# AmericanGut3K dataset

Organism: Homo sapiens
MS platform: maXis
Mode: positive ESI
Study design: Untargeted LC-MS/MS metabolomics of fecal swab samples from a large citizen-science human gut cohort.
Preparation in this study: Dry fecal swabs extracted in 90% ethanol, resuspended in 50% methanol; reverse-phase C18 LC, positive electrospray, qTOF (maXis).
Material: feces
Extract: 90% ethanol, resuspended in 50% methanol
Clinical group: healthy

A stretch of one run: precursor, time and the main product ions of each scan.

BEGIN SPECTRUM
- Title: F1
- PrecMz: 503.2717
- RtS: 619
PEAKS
* m/z 158.9622, abundance 23.3
* m/z 178.9843, abundance 22.3
* m/z 181.1199, abundance 28.1
* m/z 186.9492, abundance 38.8
* m/z 190.9693, abundance 27.2
* m/z 194.0949, abundance 32.0
* m/z 224.9967, abundance 29.1
* m/z 239.2387, abundance 26.2
* m/z 279.0621, abundance 30.1
* m/z 282.9705, abundance 22.3
* m/z 293.7318, abundance 36.9
* m/z 298.0410, abundance 29.1
* m/z 304.1388, abundance 26.2
* m/z 329.0307, abundance 38.8
* m/z 345.0334, abundance 25.2
* m/z 398.0826, abundance 30.1
* m/z 399.2413, abundance 68.9
* m/z 411.2599, abundance 24.3
* m/z 449.0778, abundance 26.2
* m/z 457.2787, abundance 100.0
* m/z 458.2833, abundance 27.2
* m/z 461.0070, abundance 37.8
* m/z 485.3401, abundance 24.3
* m/z 500.2189, abundance 26.2
* m/z 500.3642, abundance 31.1
* m/z 501.2430, abundance 45.6
* m/z 501.3402, abundance 75.7
* m/z 501.3736, abundance 69.9
END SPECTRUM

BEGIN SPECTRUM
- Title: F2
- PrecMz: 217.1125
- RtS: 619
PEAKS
* m/z 80.9471, abundance 100.0
* m/z 116.0036, abundance 17.9
* m/z 129.0123, abundance 27.7
* m/z 171.9895, abundance 25.0
* m/z 174.9493, abundance 24.1
* m/z 192.9694, abundance 26.8
* m/z 194.9712, abundance 32.2
END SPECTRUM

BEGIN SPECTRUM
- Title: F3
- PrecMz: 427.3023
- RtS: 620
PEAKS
* m/z 90.9783, abundance 4.5
* m/z 115.9583, abundance 4.7
* m/z 155.1392, abundance 4.3
* m/z 219.0653, abundance 5.9
* m/z 222.9782, abundance 4.1
* m/z 288.9122, abundance 5.1
* m/z 324.3313, abundance 4.1
* m/z 325.0128, abundance 4.9
* m/z 343.1914, abundance 4.3
* m/z 350.8856, abundance 4.1
* m/z 369.1826, abundance 4.7
* m/z 383.2472, abundance 3.7
* m/z 385.2909, abundance 3.3
* m/z 386.8282, abundance 6.9
* m/z 407.0393, abundance 4.7
* m/z 425.1496, abundance 6.1
* m/z 425.2887, abundance 4.7
* m/z 427.3038, abundance 100.0
END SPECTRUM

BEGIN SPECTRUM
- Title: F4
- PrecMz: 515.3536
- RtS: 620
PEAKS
* m/z 89.0590, abundance 3.8
* m/z 115.9666, abundance 4.4
* m/z 145.0161, abundance 3.7
* m/z 226.1234, abundance 3.4
* m/z 239.0391, abundance 5.0
* m/z 248.0765, abundance 4.1
* m/z 256.2608, abundance 5.9
* m/z 283.2628, abundance 10.2
* m/z 288.8324, abundance 4.4
* m/z 321.2424, abundance 4.1
* m/z 356.8865, abundance 4.0
* m/z 381.1238, abundance 4.1
* m/z 392.1597, abundance 4.4
* m/z 397.2377, abundance 3.5
* m/z 399.2426, abundance 4.0
* m/z 403.1309, abundance 4.0
* m/z 411.2734, abundance 3.8
* m/z 452.2247, abundance 3.5
* m/z 453.0856, abundance 4.1
* m/z 483.2798, abundance 4.7
* m/z 491.3059, abundance 4.9
* m/z 496.3897, abundance 3.8
* m/z 512.3791, abundance 3.5
* m/z 512.4387, abundance 4.6
* m/z 512.5135, abundance 4.7
* m/z 513.3630, abundance 4.6
* m/z 513.4050, abundance 7.2
* m/z 515.3577, abundance 100.0
END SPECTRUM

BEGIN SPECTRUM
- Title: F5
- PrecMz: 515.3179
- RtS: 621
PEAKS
* m/z 87.0189, abundance 44.8
* m/z 118.1190, abundance 43.1
* m/z 181.9525, abundance 55.1
* m/z 222.9565, abundance 36.2
* m/z 226.9473, abundance 39.7
* m/z 229.1223, abundance 62.1
* m/z 231.1179, abundance 50.0
* m/z 269.0041, abundance 48.3
* m/z 306.8268, abundance 50.0
* m/z 367.9445, abundance 39.7
* m/z 377.1702, abundance 48.3
* m/z 379.1845, abundance 37.9
* m/z 379.2896, abundance 53.5
* m/z 385.2469, abundance 39.7
* m/z 395.2838, abundance 46.5
* m/z 411.2137, abundance 67.2
* m/z 419.8115, abundance 72.4
* m/z 431.1794, abundance 39.7
* m/z 469.2981, abundance 39.7
* m/z 479.3174, abundance 81.0
* m/z 503.6877, abundance 46.5
* m/z 509.3236, abundance 37.9
* m/z 512.3362, abundance 55.1
* m/z 512.4048, abundance 46.5
* m/z 512.5063, abundance 98.2
* m/z 513.3445, abundance 100.0
* m/z 513.3857, abundance 89.6
* m/z 513.7459, abundance 60.3
END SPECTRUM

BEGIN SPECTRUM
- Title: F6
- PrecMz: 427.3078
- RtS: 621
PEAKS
* m/z 119.9513, abundance 5.5
* m/z 145.1064, abundance 3.8
* m/z 175.0522, abundance 5.9
* m/z 243.0972, abundance 5.1
* m/z 260.0748, abundance 5.1
* m/z 291.1162, abundance 6.3
* m/z 307.9047, abundance 4.0
* m/z 321.0501, abundance 4.4
* m/z 322.9923, abundance 5.7
* m/z 324.1494, abundance 3.6
* m/z 324.3364, abundance 4.0
* m/z 357.2080, abundance 4.8
* m/z 358.9407, abundance 4.0
* m/z 362.1483, abundance 3.8
* m/z 371.1564, abundance 4.4
* m/z 382.2576, abundance 6.1
* m/z 389.2845, abundance 6.7
* m/z 400.0204, abundance 5.5
* m/z 403.2588, abundance 4.4
* m/z 403.3040, abundance 3.6
* m/z 424.9746, abundance 4.4
* m/z 425.2160, abundance 3.4
* m/z 425.2922, abundance 7.3
* m/z 427.3047, abundance 100.0
END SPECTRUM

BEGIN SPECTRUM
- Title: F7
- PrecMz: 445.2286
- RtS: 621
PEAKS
* m/z 80.9476, abundance 12.8
* m/z 90.9749, abundance 12.2
* m/z 134.9890, abundance 16.3
* m/z 162.0560, abundance 11.6
* m/z 216.0982, abundance 14.5
* m/z 234.1964, abundance 10.5
* m/z 250.9417, abundance 12.8
* m/z 268.8576, abundance 13.4
* m/z 271.2283, abundance 12.8
* m/z 277.0530, abundance 22.1
* m/z 297.2124, abundance 15.1
* m/z 313.1378, abundance 12.8
* m/z 341.2390, abundance 14.0
* m/z 342.2134, abundance 14.0
* m/z 345.0043, abundance 19.2
* m/z 381.2693, abundance 13.4
* m/z 383.2206, abundance 16.3
* m/z 397.2423, abundance 12.8
* m/z 399.2341, abundance 23.3
* m/z 400.2470, abundance 18.6
* m/z 401.0963, abundance 14.0
* m/z 442.2619, abundance 11.6
* m/z 443.2318, abundance 16.9
* m/z 443.3340, abundance 100.0
* m/z 443.5334, abundance 11.6
END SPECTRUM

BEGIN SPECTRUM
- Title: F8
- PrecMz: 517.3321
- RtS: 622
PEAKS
* m/z 90.9767, abundance 3.9
* m/z 148.9600, abundance 4.3
* m/z 158.9698, abundance 5.6
* m/z 183.0949, abundance 6.2
* m/z 186.9033, abundance 5.0
* m/z 187.8685, abundance 3.9
* m/z 202.0133, abundance 9.3
* m/z 206.9959, abundance 4.6
* m/z 213.0901, abundance 3.9
* m/z 249.9200, abundance 6.0
* m/z 251.0941, abundance 4.8
* m/z 261.2159, abundance 4.1
* m/z 268.2150, abundance 4.3
* m/z 355.1926, abundance 5.2
* m/z 401.2465, abundance 6.4
* m/z 446.9534, abundance 4.3
* m/z 447.0284, abundance 5.2
* m/z 469.3143, abundance 4.6
* m/z 479.0116, abundance 6.6
* m/z 479.3249, abundance 9.9
* m/z 480.2932, abundance 8.3
* m/z 489.9653, abundance 5.0
* m/z 493.8862, abundance 7.0
* m/z 499.0755, abundance 4.1
* m/z 511.0556, abundance 5.8
* m/z 515.2504, abundance 10.6
* m/z 515.3604, abundance 100.0
* m/z 515.5533, abundance 5.0
END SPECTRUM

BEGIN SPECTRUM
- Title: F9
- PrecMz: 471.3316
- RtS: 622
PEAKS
* m/z 101.0838, abundance 4.6
* m/z 115.9626, abundance 4.8
* m/z 117.0932, abundance 4.9
* m/z 135.1150, abundance 7.7
* m/z 145.0199, abundance 4.8
* m/z 157.0910, abundance 6.0
* m/z 171.1223, abundance 7.3
* m/z 191.1468, abundance 5.9
* m/z 206.1132, abundance 5.9
* m/z 216.9242, abundance 4.0
* m/z 242.2899, abundance 8.8
* m/z 265.1978, abundance 4.2
* m/z 283.1758, abundance 5.5
* m/z 311.2944, abundance 4.0
* m/z 332.1909, abundance 4.0
* m/z 349.1904, abundance 4.4
* m/z 351.0267, abundance 4.2
* m/z 355.9252, abundance 4.0
* m/z 365.1473, abundance 5.9
* m/z 380.0224, abundance 7.0
* m/z 399.1655, abundance 5.3
* m/z 402.9674, abundance 4.4
* m/z 406.1440, abundance 4.4
* m/z 414.3217, abundance 4.9
* m/z 425.3298, abundance 9.3
* m/z 457.2883, abundance 7.0
* m/z 469.3539, abundance 10.3
* m/z 471.3323, abundance 100.0
END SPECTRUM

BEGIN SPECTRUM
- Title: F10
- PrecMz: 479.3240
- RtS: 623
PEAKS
* m/z 98.9870, abundance 11.1
* m/z 123.0440, abundance 7.6
* m/z 152.0996, abundance 7.0
* m/z 161.0110, abundance 7.3
* m/z 163.0296, abundance 8.2
* m/z 171.0906, abundance 9.2
* m/z 193.0518, abundance 10.1
* m/z 252.9685, abundance 9.5
* m/z 271.1110, abundance 7.9
* m/z 272.0275, abundance 9.8
* m/z 282.9093, abundance 9.5
* m/z 311.1091, abundance 11.1
* m/z 311.2955, abundance 10.1
* m/z 321.1620, abundance 10.1
* m/z 330.1512, abundance 7.6
* m/z 346.7929, abundance 7.3
* m/z 361.1678, abundance 7.6
* m/z 396.9778, abundance 7.9
* m/z 408.9464, abundance 11.4
* m/z 409.1703, abundance 7.3
* m/z 419.2448, abundance 10.8
* m/z 435.3546, abundance 7.0
* m/z 435.8156, abundance 10.1
* m/z 437.9962, abundance 7.3
* m/z 460.3069, abundance 9.2
* m/z 476.7941, abundance 11.7
* m/z 477.3214, abundance 19.3
* m/z 479.3240, abundance 100.0
END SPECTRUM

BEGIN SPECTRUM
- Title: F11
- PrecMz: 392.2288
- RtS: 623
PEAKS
* m/z 80.9493, abundance 43.5
* m/z 96.0163, abundance 30.4
* m/z 147.0956, abundance 46.4
* m/z 147.1179, abundance 82.6
* m/z 149.0303, abundance 46.4
* m/z 171.0095, abundance 36.2
* m/z 177.1576, abundance 26.1
* m/z 180.8692, abundance 39.1
* m/z 189.1678, abundance 24.6
* m/z 203.1312, abundance 50.7
* m/z 209.0001, abundance 39.1
* m/z 216.1000, abundance 42.0
* m/z 240.0053, abundance 33.3
* m/z 254.9817, abundance 33.3
* m/z 269.1160, abundance 37.7
* m/z 305.0443, abundance 100.0
* m/z 313.0745, abundance 26.1
* m/z 323.0515, abundance 37.7
* m/z 339.0480, abundance 37.7
* m/z 342.7881, abundance 33.3
* m/z 345.1852, abundance 26.1
* m/z 365.9287, abundance 24.6
* m/z 378.7327, abundance 30.4
* m/z 379.2191, abundance 27.5
* m/z 379.7232, abundance 33.3
* m/z 381.2249, abundance 50.7
* m/z 390.2575, abundance 27.5
* m/z 390.2965, abundance 40.6
END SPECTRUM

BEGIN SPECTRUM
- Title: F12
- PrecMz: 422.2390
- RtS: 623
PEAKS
* m/z 85.1022, abundance 17.0
* m/z 89.0607, abundance 13.3
* m/z 90.9773, abundance 10.0
* m/z 146.9863, abundance 24.9
* m/z 147.9141, abundance 11.2
* m/z 151.0961, abundance 11.2
* m/z 178.9916, abundance 14.9
* m/z 179.0157, abundance 11.6
* m/z 203.0451, abundance 15.4
* m/z 216.9783, abundance 13.3
* m/z 218.9206, abundance 11.6
* m/z 220.1560, abundance 16.6
* m/z 221.0526, abundance 28.6
* m/z 222.0575, abundance 11.6
* m/z 222.9800, abundance 16.2
* m/z 238.8433, abundance 10.0
* m/z 254.9651, abundance 14.5
* m/z 268.0858, abundance 16.2
* m/z 317.1678, abundance 11.2
* m/z 321.1447, abundance 100.0
* m/z 322.1801, abundance 14.1
* m/z 337.2163, abundance 12.5
* m/z 376.0093, abundance 9.5
* m/z 379.3005, abundance 12.9
* m/z 381.7032, abundance 12.0
* m/z 403.8149, abundance 11.2
* m/z 405.3587, abundance 9.5
* m/z 422.2355, abundance 94.2
END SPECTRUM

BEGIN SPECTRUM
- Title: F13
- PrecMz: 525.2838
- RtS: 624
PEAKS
* m/z 100.9456, abundance 5.9
* m/z 124.0884, abundance 5.9
* m/z 132.9845, abundance 5.9
* m/z 144.1376, abundance 6.6
* m/z 167.0696, abundance 6.6
* m/z 171.0224, abundance 8.1
* m/z 220.9860, abundance 5.9
* m/z 227.0708, abundance 7.1
* m/z 262.2494, abundance 5.4
* m/z 262.8959, abundance 6.1
* m/z 266.2891, abundance 6.1
* m/z 270.2773, abundance 7.8
* m/z 287.1472, abundance 7.1
* m/z 343.2242, abundance 5.6
* m/z 371.2229, abundance 5.4
* m/z 397.3838, abundance 5.6
* m/z 457.0556, abundance 5.6
* m/z 459.9670, abundance 6.1
* m/z 463.2617, abundance 7.4
* m/z 476.3207, abundance 6.9
* m/z 497.0205, abundance 7.6
* m/z 507.4106, abundance 19.1
* m/z 508.4199, abundance 6.1
* m/z 509.4198, abundance 8.6
* m/z 522.5934, abundance 25.0
* m/z 523.2875, abundance 10.0
* m/z 523.6160, abundance 29.2
* m/z 525.2888, abundance 100.0
END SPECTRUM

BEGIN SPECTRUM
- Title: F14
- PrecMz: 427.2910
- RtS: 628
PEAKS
* m/z 80.9490, abundance 37.3
* m/z 82.9443, abundance 35.6
* m/z 90.9768, abundance 100.0
* m/z 99.9864, abundance 44.1
* m/z 107.0820, abundance 35.6
* m/z 158.9611, abundance 55.9
* m/z 163.0316, abundance 47.4
* m/z 177.1187, abundance 59.3
* m/z 190.9468, abundance 47.4
* m/z 263.2317, abundance 42.4
* m/z 288.9175, abundance 49.1
* m/z 289.0366, abundance 42.4
* m/z 312.3011, abundance 57.6
* m/z 315.0372, abundance 55.9
* m/z 361.2294, abundance 45.8
* m/z 366.0333, abundance 39.0
* m/z 368.1855, abundance 42.4
* m/z 371.0800, abundance 39.0
* m/z 382.2724, abundance 45.8
* m/z 387.1880, abundance 42.4
* m/z 393.2387, abundance 44.1
* m/z 394.2170, abundance 39.0
* m/z 394.3597, abundance 35.6
* m/z 405.2065, abundance 42.4
* m/z 408.2479, abundance 42.4
* m/z 423.3149, abundance 62.7
* m/z 425.1849, abundance 39.0
* m/z 425.2392, abundance 32.2
END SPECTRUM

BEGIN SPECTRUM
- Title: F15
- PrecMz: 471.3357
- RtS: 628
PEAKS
* m/z 90.9778, abundance 3.7
* m/z 107.0839, abundance 6.3
* m/z 184.0216, abundance 5.7
* m/z 191.0731, abundance 3.9
* m/z 227.0647, abundance 5.3
* m/z 235.0583, abundance 4.4
* m/z 297.2518, abundance 4.8
* m/z 301.0006, abundance 4.8
* m/z 303.9724, abundance 6.8
* m/z 304.2099, abundance 3.3
* m/z 307.2901, abundance 4.2
* m/z 336.9791, abundance 5.0
* m/z 365.1476, abundance 9.0
* m/z 410.2064, abundance 7.9
* m/z 411.4510, abundance 6.3
* m/z 413.2572, abundance 3.3
* m/z 424.3387, abundance 6.1
* m/z 425.8800, abundance 3.7
* m/z 427.2550, abundance 4.8
* m/z 432.0250, abundance 4.1
* m/z 450.3591, abundance 3.1
* m/z 452.4343, abundance 3.1
* m/z 468.3813, abundance 4.8
* m/z 468.4448, abundance 5.7
* m/z 469.1850, abundance 3.9
* m/z 469.2218, abundance 7.9
* m/z 469.3001, abundance 7.9
* m/z 471.3300, abundance 100.0
END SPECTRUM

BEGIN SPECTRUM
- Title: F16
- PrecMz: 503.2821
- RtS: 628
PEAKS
* m/z 102.1292, abundance 3.3
* m/z 104.1105, abundance 6.2
* m/z 107.9652, abundance 4.2
* m/z 117.9986, abundance 3.6
* m/z 228.0629, abundance 6.5
* m/z 234.9441, abundance 3.9
* m/z 246.7657, abundance 5.2
* m/z 269.0061, abundance 3.9
* m/z 289.0632, abundance 3.6
* m/z 297.3327, abundance 5.9
* m/z 302.9821, abundance 3.5
* m/z 354.9702, abundance 3.6
* m/z 399.2385, abundance 8.3
* m/z 405.2012, abundance 4.2
* m/z 412.2792, abundance 3.8
* m/z 435.1849, abundance 5.0
* m/z 437.1963, abundance 5.8
* m/z 437.2413, abundance 5.3
* m/z 439.1931, abundance 3.8
* m/z 447.2978, abundance 4.1
* m/z 457.2679, abundance 23.7
* m/z 457.3243, abundance 4.4
* m/z 461.3500, abundance 5.0
* m/z 475.2371, abundance 4.9
* m/z 501.3145, abundance 3.6
* m/z 501.3803, abundance 17.3
* m/z 501.7646, abundance 4.9
* m/z 503.2859, abundance 100.0
END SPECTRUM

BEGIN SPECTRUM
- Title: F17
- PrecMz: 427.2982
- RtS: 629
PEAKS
* m/z 82.9478, abundance 6.4
* m/z 90.9752, abundance 15.4
* m/z 132.9819, abundance 5.5
* m/z 172.1339, abundance 4.6
* m/z 175.1260, abundance 3.7
* m/z 222.1157, abundance 5.1
* m/z 226.9444, abundance 3.1
* m/z 244.8777, abundance 3.7
* m/z 291.1182, abundance 5.3
* m/z 293.0934, abundance 4.0
* m/z 293.2624, abundance 4.2
* m/z 336.9440, abundance 4.0
* m/z 345.1630, abundance 4.6
* m/z 357.2352, abundance 4.2
* m/z 358.2127, abundance 4.8
* m/z 386.9776, abundance 5.7
* m/z 413.7987, abundance 5.1
* m/z 425.2028, abundance 4.4
* m/z 425.3186, abundance 4.8
* m/z 427.3017, abundance 100.0
END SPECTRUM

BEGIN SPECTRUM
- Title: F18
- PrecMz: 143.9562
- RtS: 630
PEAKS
* m/z 117.9636, abundance 2.1
* m/z 117.9851, abundance 4.3
* m/z 121.9664, abundance 100.0
* m/z 125.9864, abundance 1.7
* m/z 131.9621, abundance 20.9
* m/z 133.9702, abundance 2.1
END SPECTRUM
